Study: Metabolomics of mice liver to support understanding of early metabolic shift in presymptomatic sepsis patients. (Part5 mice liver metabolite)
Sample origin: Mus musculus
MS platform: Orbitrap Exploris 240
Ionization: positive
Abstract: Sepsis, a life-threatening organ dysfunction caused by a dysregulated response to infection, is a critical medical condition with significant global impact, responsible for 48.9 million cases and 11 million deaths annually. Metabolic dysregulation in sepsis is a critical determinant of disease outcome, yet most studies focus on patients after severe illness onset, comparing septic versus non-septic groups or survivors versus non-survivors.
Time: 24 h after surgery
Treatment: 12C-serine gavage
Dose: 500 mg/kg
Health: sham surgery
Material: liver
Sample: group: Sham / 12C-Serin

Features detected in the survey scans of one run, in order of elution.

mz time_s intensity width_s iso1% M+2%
732.838 432 3.8e5 3 - -
710.987 432 3.1e5 3 - -
659.956 432 3.0e5 3 - -
782.455 432 2.9e5 3 - -
659.757 432 2.6e5 3 - -
659.655 432 2.2e5 3 - -
921.644 432 1.5e5 3 - -
672.383 432 1.0e6 4 - -
672.584 432 9.8e5 4 - -
686.992 432 6.2e5 3 - -
629.366 432 5.9e5 2 - -
417.250 432 3.8e5 3 - -
858.236 433 9.9e5 3 - -
857.986 433 8.8e5 4 74 -
686.790 433 6.1e5 3 - -
857.733 433 4.6e5 4 68 -
273.167 433 3.3e5 5 - -
970.532 433 3.2e5 3 - -
117.091 433 2.5e5 4 - -
693.669 433 2.5e5 4 - -
572.493 433 2.3e5 3 - -
197.117 433 1.7e5 3 - -
830.250 434 7.3e5 3 - -
809.110 434 6.6e5 4 78 -
808.944 434 6.2e5 5 83 -
830.051 434 6.0e5 3 - -
686.392 434 5.7e5 6 - -
673.369 434 4.9e5 3 97 -
825.712 434 4.3e5 3 - -
970.732 434 3.3e5 5 - -
749.759 434 3.1e5 3 - -
211.133 434 2.2e5 7 - -
207.159 434 2.0e5 5 - -
141.091 434 1.4e5 5 - -
709.983 434 1.6e6 3 - -
709.840 434 1.5e6 3 - -
177.112 434 1.1e6 3 - -
709.697 434 1.0e6 3 - -
199.094 434 1.0e6 3 - -
710.127 434 9.3e5 3 - -
103.039 434 9.0e5 3 - -
839.648 434 8.2e5 3 117 -
839.816 434 5.9e5 4 90 -
719.987 434 5.2e5 2 - -
828.647 434 5.2e5 3 - -
649.361 434 5.2e5 3 - -
167.107 434 4.3e5 8 - -
101.060 434 3.2e5 5 - -
812.172 434 3.2e5 3 - -
817.134 434 3.2e5 3 136 -
720.275 434 2.7e5 3 - -
130.159 434 1.7e5 9 - -
356.254 435 1.3e6 3 - -
332.197 435 1.3e6 3 - -
155.047 435 1.2e6 3 - -
712.128 435 1.1e6 3 - -
710.270 435 7.1e5 3 59 -
741.696 435 6.5e5 3 - -
649.236 435 6.2e5 3 - -
741.554 435 5.6e5 3 - -
827.645 435 5.4e5 3 - -
812.315 435 5.1e5 2 - -
842.322 435 4.7e5 3 - -
720.131 435 4.6e5 3 - -
842.154 435 4.6e5 3 - -
741.842 435 3.9e5 3 - -
741.983 435 3.8e5 3 - -
722.279 435 2.8e5 5 - -
830.649 436 1.6e6 3 - -
711.842 436 1.3e6 3 - -
830.147 436 1.2e6 3 143 -
711.985 436 1.1e6 3 - -
711.699 436 9.2e5 3 - -
689.394 436 8.7e5 4 - -
689.594 436 8.6e5 3 - -
861.490 436 8.2e5 4 69 -
712.272 436 6.1e5 5 - -
689.794 436 4.9e5 3 - -
861.240 436 4.4e5 3 142 -
711.555 436 4.0e5 3 - -
574.663 436 2.8e5 3 - -
304.894 436 1.9e5 5 - -
88.022 436 9.2e5 3 - -
179.107 436 7.6e5 3 - -
392.255 436 5.5e5 5 - -
163.060 436 3.6e5 3 - -
675.388 436 3.3e5 3 - -
211.094 437 1.5e6 3 - -
203.128 437 7.3e5 3 - -
151.112 437 5.8e5 3 - -
684.942 437 5.5e5 3 - -
171.102 437 4.8e5 3 - -
202.144 437 4.6e5 3 - -
183.102 437 3.3e5 10 - -
225.043 438 7.9e5 3 - -
123.117 438 3.1e5 3 - -
74.096 438 6.0e5 111 - -
109.101 439 4.3e5 11 - -
195.138 439 2.9e5 5 - -
172.133 440 1.7e6 4 - -
